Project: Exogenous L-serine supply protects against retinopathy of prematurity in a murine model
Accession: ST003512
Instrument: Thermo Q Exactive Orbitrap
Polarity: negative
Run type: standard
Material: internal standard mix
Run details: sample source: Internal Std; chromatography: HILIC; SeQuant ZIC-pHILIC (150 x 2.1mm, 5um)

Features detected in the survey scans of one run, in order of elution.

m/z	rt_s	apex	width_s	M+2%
202.0721	1482	8.2e3	29	-
136.9351	1488	1.9e4	44	-
78.3890	1488	6.3e3	26	-
94.9964	1489	3.6e4	21	-
173.9605	1489	9.1e3	61	-
172.9155	1490	2.9e4	8	-
154.9107	1490	1.3e4	51	-
84.7445	1490	6.0e3	19	-
147.0282	1492	6.1e3	12	-
274.8796	1492	5.8e3	63	-
216.9205	1493	1.4e4	84	-
94.9630	1494	2.8e4	10	-
172.9982	1494	2.4e4	16	-
149.0454	1494	7.1e3	19	-
154.9118	1496	1.2e4	5	-
221.9608	1497	5.5e3	25	-
69.9202	1499	5.8e3	22	-
78.3875	1500	7.7e3	10	-
391.9074	1500	5.4e3	38	-
136.9351	1504	1.7e4	5	-
180.9899	1504	5.9e3	7	-
172.9972	1507	2.3e4	19	-
119.0389	1507	1.0e4	59	-
172.9161	1508	2.7e4	13	-
131.0349	1508	1.8e4	7	-
154.9118	1508	1.1e4	13	-
175.0609	1508	9.1e3	8	-
136.9351	1510	1.8e4	11	-
341.1946	1511	6.2e3	47	-
120.0189	1512	2.9e4	30	-
328.8782	1514	8.0e3	158	-
118.9926	1515	8.3e3	13	-
172.9150	1516	2.8e4	19	-
131.0349	1518	1.7e4	34	-
216.9204	1518	1.4e4	15	-
149.0454	1518	6.1e3	12	-
372.8346	1518	5.8e3	85	-
232.8946	1519	7.5e3	43	-
183.9986	1521	5.4e3	64	-
175.0612	1522	8.9e3	21	-
136.9350	1523	2.0e4	16	-
78.3884	1526	6.2e3	37	-
84.7429	1527	7.6e3	25	-
149.0454	1527	6.2e3	7	-
283.0300	1527	6.1e3	276	-
88.4928	1527	5.9e3	28	-
176.9278	1529	2.3e4	110	-
221.9567	1529	5.9e3	143	-
172.9163	1530	2.6e4	21	-
180.9901	1530	6.4e3	36	-
145.0505	1533	2.0e4	23	-
154.9119	1537	1.1e4	21	-
76.9568	1537	9.6e3	25	-
118.9926	1537	9.4e3	21	-
147.0283	1538	8.1e3	17	-
513.1638	1538	5.4e3	128	-
154.9816	1540	1.2e4	10	-
76.9812	1540	9.2e3	18	-
149.0453	1540	6.1e3	14	-
148.9717	1541	2.5e4	183	-
78.3881	1543	6.5e3	6	-
290.8888	1543	5.7e3	19	-
161.0454	1544	6.2e3	8	-
154.9806	1545	1.3e4	12	-
76.9809	1545	1.1e4	59	-
341.1078	1545	5.5e3	34	-
149.0455	1547	7.8e3	8	-
172.9150	1549	3.2e4	27	-
154.9106	1549	1.4e4	33	-
76.9564	1549	1.1e4	33	-
179.9818	1549	5.5e3	19	-
136.9350	1551	1.8e4	7	-
78.3884	1551	6.5e3	27	-
114.9004	1552	1.1e4	51	-
147.0284	1552	7.5e3	7	-
88.4929	1552	6.4e3	41	-
353.9689	1552	5.5e3	56	-
161.0452	1554	5.7e3	8	-
78.3881	1556	7.1e3	44	-
175.0611	1559	8.1e3	33	-
149.0453	1559	6.6e3	11	-
161.0452	1560	7.2e3	5	-
121.0198	1562	5.8e3	89	-
136.9351	1563	2.1e4	11	-
115.0023	1563	6.7e3	56	-
173.9605	1566	8.4e3	16	-
316.8682	1566	5.4e3	34	-
78.3890	1569	7.7e3	5	-
88.4937	1569	7.3e3	37	-
69.9209	1569	5.5e3	11	-
97.0394	1570	5.7e3	70	-
216.9206	1571	1.6e4	108	-
154.9810	1573	1.5e4	45	-
76.9810	1573	1.1e4	45	-
149.0455	1573	7.3e3	26	-
258.8806	1573	7.0e3	42	-
78.3881	1573	6.9e3	58	-
172.9156	1574	3.1e4	27	-
159.0662	1574	9.5e3	38	-
214.9128	1575	8.3e3	89	-
241.2161	1575	5.7e3	51	-
120.0189	1577	3.1e4	80	-
145.0506	1577	2.1e4	53	-
175.0609	1577	7.4e3	12	-
161.0453	1577	6.6e3	34	-
119.0391	1578	1.1e4	45	-
189.0769	1578	7.9e3	37	-
298.1552	1582	1.3e4	132	-
84.7418	1584	6.5e3	27	-
175.0610	1586	5.9e3	12	-
149.0455	1588	7.1e3	8	-
94.9956	1589	3.3e4	10	-
172.9979	1596	2.5e4	10	-
76.9810	1596	1.1e4	22	-
147.0284	1596	8.1e3	22	-
88.4928	1596	5.8e3	89	-
119.0393	1597	1.0e4	40	-
120.0189	1599	2.5e4	5	-
175.0610	1600	9.2e3	14	-
485.1325	1602	1.0e4	12	-
265.1468	1602	8.8e3	34	-
499.1480	1602	7.0e3	18	-
172.9977	1604	2.4e4	10	-
119.0236	1604	7.6e3	44	-
149.0455	1606	8.2e3	11	-
154.9815	1607	1.3e4	14	-
172.9158	1610	3.3e4	16	-
120.0189	1610	3.1e4	29	-
154.9115	1610	1.5e4	31	-
118.9922	1610	1.0e4	81	-
176.9502	1610	5.4e3	27	-
272.8754	1611	6.4e3	99	-
175.0611	1614	9.2e3	26	-
149.0454	1614	8.5e3	10	-
180.9901	1615	6.9e3	14	-
88.4938	1615	6.0e3	7	-
84.7396	1618	7.2e3	38	-
189.0769	1619	8.9e3	22	-
144.0553	1619	6.6e3	55	-
145.0505	1621	2.6e4	47	-
76.9813	1621	8.6e3	15	-
216.0879	1621	7.8e3	12	-
116.0240	1621	7.0e3	19	-
188.0564	1621	5.8e3	18	-
146.0710	1621	5.6e3	63	-
161.0453	1621	5.5e3	19	-
76.9568	1622	1.1e4	10	-
176.9278	1623	2.5e4	50	-
172.9983	1623	2.5e4	15	-
88.4924	1625	5.5e3	70	-
149.0454	1626	7.3e3	11	-
136.9351	1629	2.4e4	77	-
162.0659	1630	9.5e3	37	-
172.9147	1632	2.6e4	12	-
154.9104	1632	1.3e4	30	-
76.9564	1632	1.1e4	30	-
149.0454	1632	7.8e3	7	-
175.0610	1633	7.3e3	6	-
241.2161	1636	5.7e3	51	-
575.1065	1639	5.4e3	8	-
172.9154	1640	3.4e4	20	-
120.0189	1641	3.0e4	64	-
93.0001	1641	6.0e3	20	-
78.3879	1643	7.0e3	38	-
149.0454	1643	7.0e3	19	-
198.0771	1643	5.5e3	36	-
100.6850	1643	5.5e3	69	-
136.9350	1644	2.1e4	15	-
221.9518	1644	6.4e3	108	-
335.9368	1644	5.6e3	64	-
176.9278	1647	2.4e4	24	-
173.9604	1647	8.7e3	79	-
189.0768	1648	8.3e3	15	-
175.0611	1649	1.1e4	14	-
111.0550	1649	5.5e3	48	-
149.0454	1654	7.9e3	8	-
312.9053	1654	5.7e3	33	-
171.0663	1655	8.1e3	26	-
154.9111	1659	1.5e4	37	-
214.9657	1659	5.9e3	112	-
342.9967	1659	5.5e3	36	-
207.0109	1660	5.6e3	52	-
69.9198	1660	5.4e3	137	-
172.9986	1662	2.4e4	11	-
276.9305	1664	6.3e3	155	-
462.3268	1664	5.4e3	129	-
149.0454	1666	1.0e4	10	-
161.0456	1666	6.7e3	26	-
84.7392	1670	5.9e3	6	-
221.9520	1671	5.5e3	29	-
136.9351	1674	2.1e4	18	-
74.9924	1674	6.4e3	26	-
88.4926	1674	5.7e3	71	-
84.7393	1675	6.2e3	16	-
172.9985	1677	2.4e4	14	-
149.0455	1677	1.0e4	10	-
175.0612	1677	9.3e3	25	-
173.9605	1678	7.9e3	14	-
88.4926	1678	5.9e3	66	-
165.0767	1678	5.6e3	23	-
112.0390	1681	5.6e3	14	-
172.9154	1682	3.1e4	8	-
76.9567	1682	1.1e4	23	-
175.0611	1684	1.4e4	36	-
131.0349	1685	2.1e4	47	-
149.0455	1688	9.4e3	5	-
84.7372	1690	6.7e3	21	-
336.8678	1690	5.4e3	19	-
134.0485	1692	5.6e3	210	-
338.8589	1693	5.7e3	88	-
216.9205	1695	1.5e4	66	-
335.9369	1696	5.4e3	31	-
198.9529	1699	6.4e3	42	-
78.3883	1700	6.6e3	21	-
134.8635	1700	5.7e3	73	-
216.9204	1701	1.4e4	6	-
161.0456	1701	9.6e3	27	-
188.0564	1701	7.1e3	42	-
135.0299	1701	5.6e3	114	-
120.0189	1703	3.3e4	15	-
136.9351	1704	2.4e4	37	-
149.0456	1704	1.3e4	11	-
95.9835	1704	5.5e3	59	-
173.9605	1706	8.9e3	25	-
94.9965	1707	2.7e4	10	-
76.9564	1707	1.1e4	42	-
76.9813	1708	9.3e3	21	-
149.0455	1712	1.3e4	10	-
150.0295	1712	6.3e3	37	-
128.9661	1712	5.9e3	18	-
172.9973	1715	2.8e4	26	-
84.7358	1717	6.9e3	29	-
120.0189	1719	2.7e4	15	-
154.9806	1719	1.5e4	24	-
119.0391	1719	1.0e4	40	-
235.1691	1721	6.0e3	46	-
88.4926	1721	5.8e3	31	-
336.8677	1721	5.4e3	22	-
94.9629	1723	2.9e4	10	-
76.9567	1723	1.1e4	15	-
176.9278	1726	2.9e4	89	-
172.9163	1726	2.6e4	15	-
78.3875	1726	6.5e3	41	-
136.9351	1727	2.1e4	10	-
154.9119	1729	1.1e4	19	-
118.9926	1729	7.7e3	15	-
235.9307	1731	5.4e3	205	-
216.9205	1733	1.8e4	60	-
100.6853	1733	5.7e3	18	-
154.9107	1736	1.5e4	78	-
76.9564	1736	1.1e4	47	-
84.7356	1737	6.3e3	12	-
154.9817	1738	1.3e4	15	-
172.9157	1744	3.2e4	14	-
180.0764	1744	6.0e3	22	-
121.0281	1745	1.4e4	19	-
88.4928	1747	6.0e3	75	-
136.9351	1751	2.2e4	25	-
276.8875	1751	5.5e3	55	-
219.0874	1752	6.0e3	42	-
382.9041	1753	6.3e3	53	-
172.9979	1755	2.8e4	18	-
76.9810	1755	1.2e4	14	-
119.0393	1755	9.8e3	25	-
135.0299	1759	7.2e3	14	-
117.0193	1759	6.4e3	37	-
101.0231	1759	5.5e3	37	-
134.0484	1760	5.9e3	16	-
88.4927	1762	6.2e3	53	-
172.9986	1763	2.6e4	10	-
78.3887	1764	5.9e3	14	-
232.8947	1766	6.6e3	40	-
78.3894	1767	5.6e3	8	-
150.9456	1767	5.4e3	20	-
179.9819	1768	5.7e3	120	-
74.9926	1770	8.0e3	10	-
138.9401	1770	5.7e3	34	-
136.9351	1771	2.2e4	15	-
272.8756	1774	6.0e3	26	-
100.6850	1774	5.6e3	38	-
172.9153	1775	3.4e4	23	-
216.9205	1775	1.3e4	11	-
358.8795	1778	5.9e3	15	-
69.9199	1778	5.6e3	38	-
176.9278	1779	2.8e4	37	-
184.0616	1788	5.7e3	72	-
136.9351	1792	1.9e4	22	-
